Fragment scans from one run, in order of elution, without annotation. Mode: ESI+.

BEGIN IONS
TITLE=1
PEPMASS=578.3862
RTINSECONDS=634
227.207 5
228.212 1
255.238 6
256.242 1
578.386 100
END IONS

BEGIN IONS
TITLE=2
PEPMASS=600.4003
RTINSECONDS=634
95.092 3
199.174 4
227.206 23
228.209 6
255.239 31
256.241 5
283.268 7
284.273 3
311.305 2
600.400 100
END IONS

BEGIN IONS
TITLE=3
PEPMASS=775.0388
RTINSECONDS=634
184.078 100
185.081 8
227.206 10
255.238 5
283.270 9
772.639 8
END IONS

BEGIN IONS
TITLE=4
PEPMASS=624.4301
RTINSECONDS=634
540.019 11
622.044 100
622.412 14
622.915 9
624.429 5
END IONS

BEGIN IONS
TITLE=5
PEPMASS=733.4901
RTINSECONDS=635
184.078 89
185.080 5
227.206 14
255.238 8
283.269 13
339.298 20
340.301 6
392.301 4
733.488 100
END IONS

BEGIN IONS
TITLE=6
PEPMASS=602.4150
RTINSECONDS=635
95.089 1
227.206 14
228.208 3
255.237 12
256.241 3
600.398 18
600.902 11
602.415 100
END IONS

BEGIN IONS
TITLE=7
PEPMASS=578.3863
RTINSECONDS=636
227.208 13
255.238 12
256.240 3
283.275 4
296.270 3
310.312 2
324.296 3
575.431 2
578.386 100
END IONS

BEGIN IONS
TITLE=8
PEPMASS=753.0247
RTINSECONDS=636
95.089 5
133.088 4
184.078 100
185.082 5
199.174 5
227.206 37
228.208 7
255.238 21
256.241 4
283.270 35
284.273 8
294.320 5
307.308 10
311.301 6
363.298 100
364.301 24
392.301 17
613.570 10
614.570 4
END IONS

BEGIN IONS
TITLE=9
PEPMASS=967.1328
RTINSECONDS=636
171.142 18
172.147 2
183.179 2
199.175 5
227.206 38
228.210 7
255.236 2
964.157 4
964.655 6
965.158 4
967.135 100
END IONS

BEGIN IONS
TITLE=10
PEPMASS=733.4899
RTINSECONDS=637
184.078 91
185.081 4
227.205 11
255.239 6
283.271 11
339.298 24
340.301 8
392.302 4
591.579 4
733.489 100
END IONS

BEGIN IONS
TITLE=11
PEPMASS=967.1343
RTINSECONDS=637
171.142 18
172.145 2
199.174 4
227.207 38
228.209 5
255.239 2
964.157 5
964.652 5
965.156 2
967.135 100
END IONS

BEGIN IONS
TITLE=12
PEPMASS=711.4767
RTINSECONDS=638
89.064 2
109.108 1
133.091 2
177.118 1
183.180 1
184.077 2
199.176 1
227.207 15
228.209 1
243.130 1
255.239 9
283.270 10
284.274 2
311.308 1
339.299 4
393.225 1
708.455 1
709.497 1
709.794 1
711.475 100
END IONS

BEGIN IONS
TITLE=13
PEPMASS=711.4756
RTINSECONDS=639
183.179 1
184.078 2
199.177 1
227.205 10
255.238 6
256.244 1
283.269 11
284.275 3
311.305 3
339.299 2
393.218 2
708.482 1
711.474 100
END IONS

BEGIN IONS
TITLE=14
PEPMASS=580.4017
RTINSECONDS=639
578.386 100
578.888 60
580.400 71
END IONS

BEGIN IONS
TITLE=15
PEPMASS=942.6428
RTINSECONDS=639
133.090 4
171.142 45
183.179 4
199.174 11
227.206 100
228.210 16
255.239 7
856.561 4
857.064 6
942.638 10
END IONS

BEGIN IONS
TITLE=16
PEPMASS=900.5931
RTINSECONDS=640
133.089 2
171.143 18
183.179 2
199.175 6
227.206 41
228.209 7
255.236 2
898.114 4
898.605 3
900.592 100
END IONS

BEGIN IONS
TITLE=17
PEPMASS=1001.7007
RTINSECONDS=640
171.145 1
227.206 8
228.208 3
255.238 4
256.242 2
922.606 24
923.109 23
923.609 11
924.112 3
997.742 1
1001.699 100
END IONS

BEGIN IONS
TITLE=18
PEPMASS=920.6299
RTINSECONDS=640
133.088 5
171.142 48
172.146 5
183.179 5
199.174 12
227.206 100
228.209 17
255.239 5
834.554 5
920.632 10
END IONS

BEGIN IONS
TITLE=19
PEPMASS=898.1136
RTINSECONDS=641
171.143 41
172.145 5
183.179 4
199.175 12
227.206 100
228.209 16
255.237 4
895.595 4
898.114 8
END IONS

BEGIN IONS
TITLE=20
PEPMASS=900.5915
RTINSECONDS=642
133.089 1
171.142 16
172.143 2
183.179 2
199.173 4
227.206 31
228.209 6
255.239 2
898.112 3
898.612 3
900.592 100
END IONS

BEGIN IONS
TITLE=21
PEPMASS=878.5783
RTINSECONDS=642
171.142 15
172.146 2
183.178 1
199.173 4
227.206 34
228.210 6
255.237 1
305.986 4
876.100 2
876.598 2
878.578 100
END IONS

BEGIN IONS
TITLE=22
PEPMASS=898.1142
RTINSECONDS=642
133.089 5
171.142 43
172.147 7
183.179 5
199.175 9
227.206 100
228.210 15
255.237 6
895.609 5
898.116 8
END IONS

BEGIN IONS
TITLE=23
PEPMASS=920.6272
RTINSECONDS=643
133.088 5
171.142 47
172.146 6
199.173 14
227.206 100
228.209 14
255.236 10
283.269 5
834.550 12
835.053 11
835.554 9
920.625 8
END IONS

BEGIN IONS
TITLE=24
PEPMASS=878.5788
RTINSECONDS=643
171.143 14
172.145 2
183.179 1
199.174 4
227.206 29
228.209 5
255.237 2
305.986 3
876.105 2
876.594 2
878.578 100
END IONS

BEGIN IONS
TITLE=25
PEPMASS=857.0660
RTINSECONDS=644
171.143 12
172.145 1
183.179 1
199.174 5
227.206 31
228.210 5
255.238 1
854.087 1
854.587 2
855.084 1
857.066 100
END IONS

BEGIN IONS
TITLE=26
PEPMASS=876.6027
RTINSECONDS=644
133.090 5
171.142 53
172.146 7
183.178 5
199.174 12
227.206 100
228.210 17
255.239 6
873.620 18
874.124 15
874.628 13
876.600 5
END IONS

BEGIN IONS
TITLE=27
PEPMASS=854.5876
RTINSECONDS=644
171.142 40
172.146 5
183.179 6
199.173 16
227.206 100
228.209 15
854.589 5
END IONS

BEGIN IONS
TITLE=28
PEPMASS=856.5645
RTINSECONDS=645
171.142 13
172.146 2
183.178 2
199.173 4
227.206 31
228.209 4
255.237 2
854.085 2
856.564 100
END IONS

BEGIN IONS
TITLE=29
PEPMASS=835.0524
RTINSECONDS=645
127.114 1
171.142 13
183.179 1
184.077 6
199.175 5
227.206 30
228.209 6
832.568 1
835.052 100
END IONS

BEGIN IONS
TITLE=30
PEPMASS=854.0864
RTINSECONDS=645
171.142 44
172.146 5
183.177 5
199.174 15
227.206 100
228.209 11
255.239 6
851.565 4
END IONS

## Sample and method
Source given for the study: food metagenome
Instrument: maXis
Method: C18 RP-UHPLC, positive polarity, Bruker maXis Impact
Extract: ethanol
Data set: GFOP - Food - Plate5 meat
